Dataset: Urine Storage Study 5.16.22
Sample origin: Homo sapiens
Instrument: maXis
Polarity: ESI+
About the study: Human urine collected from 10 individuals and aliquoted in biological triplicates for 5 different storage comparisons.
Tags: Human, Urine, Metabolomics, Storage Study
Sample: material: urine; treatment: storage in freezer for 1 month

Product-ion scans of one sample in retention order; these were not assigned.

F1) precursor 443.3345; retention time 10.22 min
DOMINANT (>50%) | 443.3333
MINOR (<15%) | 237.1095 123.0420 197.0756 233.1884 179.0680 183.0648 295.1505 209.0831 221.1146

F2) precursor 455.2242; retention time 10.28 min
DOMINANT (>50%) | 123.0413 209.0787 181.0849 453.2435 137.0562
INTERMEDIATE (15-50%) | 164.0820 165.0905 249.1125

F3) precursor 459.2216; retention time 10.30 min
DOMINANT (>50%) | 457.3503
MINOR (<15%) | 137.0585 123.0402 197.0766 329.1561 183.0661 253.1081

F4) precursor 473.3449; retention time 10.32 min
DOMINANT (>50%) | 473.3446
MINOR (<15%) | 123.0422 197.0753 471.3152 283.1224 181.0841 255.1212 195.0999 179.0705

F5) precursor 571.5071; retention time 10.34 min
DOMINANT (>50%) | 571.5070
MINOR (<15%) | 133.0855 123.0429 197.0786 181.0860 569.4925 309.1670 209.0818 237.1114 223.0984

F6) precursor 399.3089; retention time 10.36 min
DOMINANT (>50%) | 399.3077
MINOR (<15%) | 123.0419 209.0804 211.0935 165.0905 121.0627 163.0721 93.0693 123.0782 338.3437

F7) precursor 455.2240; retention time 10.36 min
DOMINANT (>50%) | 123.0421 209.0779 165.0909 455.2262 223.0939
INTERMEDIATE (15-50%) | 267.1178 453.2477 253.1056 181.0868 137.0569

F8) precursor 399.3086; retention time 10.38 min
DOMINANT (>50%) | 399.3069
MINOR (<15%) | 121.0632 123.0439 267.1214 137.0565 209.0783 181.0842 165.0891 197.0779 338.3412

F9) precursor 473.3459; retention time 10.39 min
DOMINANT (>50%) | 473.3439
MINOR (<15%) | 137.0601 123.0416 181.0843 197.0764 193.0871 267.1194 237.1104 471.3400 123.0801

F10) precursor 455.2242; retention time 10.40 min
DOMINANT (>50%) | 209.0808 165.0531 453.2075 237.1095 253.1095 295.1546 249.1114 123.0436 181.0817 221.1157

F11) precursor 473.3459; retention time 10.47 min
DOMINANT (>50%) | 473.3446
MINOR (<15%) | 197.0806 267.1218 114.0655 123.0420 193.0812 97.0663 209.0827 181.0858 211.0980

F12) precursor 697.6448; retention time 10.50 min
DOMINANT (>50%) | 697.6465
MINOR (<15%) | 181.0822 694.4703 223.0924 123.0432 137.0597 267.1201 695.4619 235.1261 193.1195

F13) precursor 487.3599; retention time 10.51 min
DOMINANT (>50%) | 487.3615
MINOR (<15%) | 197.0750 109.0679 165.0507 253.1461 255.1205

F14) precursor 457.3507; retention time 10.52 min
DOMINANT (>50%) | 457.3514
MINOR (<15%) | 255.1200 181.0849 209.0799 193.0833 121.0633 123.0446 455.2646 197.0799 253.1032

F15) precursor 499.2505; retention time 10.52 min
DOMINANT (>50%) | 237.1077 197.0783 123.0429 223.0948 209.0777 179.0685
INTERMEDIATE (15-50%) | 497.2296 137.0599 193.0835 239.0834

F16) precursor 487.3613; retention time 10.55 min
DOMINANT (>50%) | 487.3609
MINOR (<15%) | 123.0433 267.1234 197.0792 181.0885 137.0990 183.0626 99.0452 485.2307 114.0651

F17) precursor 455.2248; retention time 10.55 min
DOMINANT (>50%) | 123.0428 193.0854 453.2063 197.0796 209.0806 255.1243 323.1493 89.0593 295.1534 111.0823

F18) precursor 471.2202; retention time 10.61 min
DOMINANT (>50%) | 123.0416 209.0759 469.3437 197.0764 195.0983 469.2422 239.0860
INTERMEDIATE (15-50%) | 123.0820 137.0572 225.1061

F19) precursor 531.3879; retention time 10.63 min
DOMINANT (>50%) | 531.3871
MINOR (<15%) | 123.0422 197.0797 529.3854 121.0635 271.1156 165.0903 181.0855 209.0793 265.1052

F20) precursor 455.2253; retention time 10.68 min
DOMINANT (>50%) | 123.0421 267.1212 221.1123 209.0787 193.0837 455.2269
INTERMEDIATE (15-50%) | 137.0570 213.1129 295.1564 223.0962

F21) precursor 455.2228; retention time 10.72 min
DOMINANT (>50%) | 123.0419 209.0803 137.0583 191.0664 181.0844 267.1243 183.0619
INTERMEDIATE (15-50%) | 197.0781 147.1231 453.2197

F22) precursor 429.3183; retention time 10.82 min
DOMINANT (>50%) | 429.3192
INTERMEDIATE (15-50%) | 123.0426
MINOR (<15%) | 181.0837 197.0807 195.0969 237.1072 427.3001 147.1117 209.0784 165.0510

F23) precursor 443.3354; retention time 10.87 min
DOMINANT (>50%) | 443.3356
MINOR (<15%) | 123.0420 197.0766 181.0841 209.0803 193.0808 89.0610 255.1224 137.0587 125.0198

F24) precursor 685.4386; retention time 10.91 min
DOMINANT (>50%) | 685.4370
MINOR (<15%) | 685.6021

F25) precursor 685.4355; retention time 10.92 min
DOMINANT (>50%) | 685.4350

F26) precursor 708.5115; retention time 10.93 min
DOMINANT (>50%) | 607.3914 551.3284 495.2669 663.4536
INTERMEDIATE (15-50%) | 552.3328 664.4549 608.3947 496.2687 708.5105
MINOR (<15%) | 439.2039

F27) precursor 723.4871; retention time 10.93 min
DOMINANT (>50%) | 685.4357
INTERMEDIATE (15-50%) | 686.4399 551.3275 607.3917 495.2653 663.4532
MINOR (<15%) | 552.3328 608.3930 664.4591 496.2698

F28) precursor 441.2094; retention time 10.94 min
DOMINANT (>50%) | 123.0409 237.1092 251.1297
INTERMEDIATE (15-50%) | 121.0639 137.0611 181.0813 183.0620 439.2250 235.1312 209.0746

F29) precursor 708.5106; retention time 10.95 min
DOMINANT (>50%) | 495.2654 607.3898 551.3279 663.4549
INTERMEDIATE (15-50%) | 608.3945 552.3324 664.4565 496.2705 439.2034 708.5068

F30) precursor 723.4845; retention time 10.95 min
DOMINANT (>50%) | 685.4345
INTERMEDIATE (15-50%) | 686.4395 495.2648 551.3289 607.3892
MINOR (<15%) | 663.4545 608.3941 552.3303 496.2716 664.4589
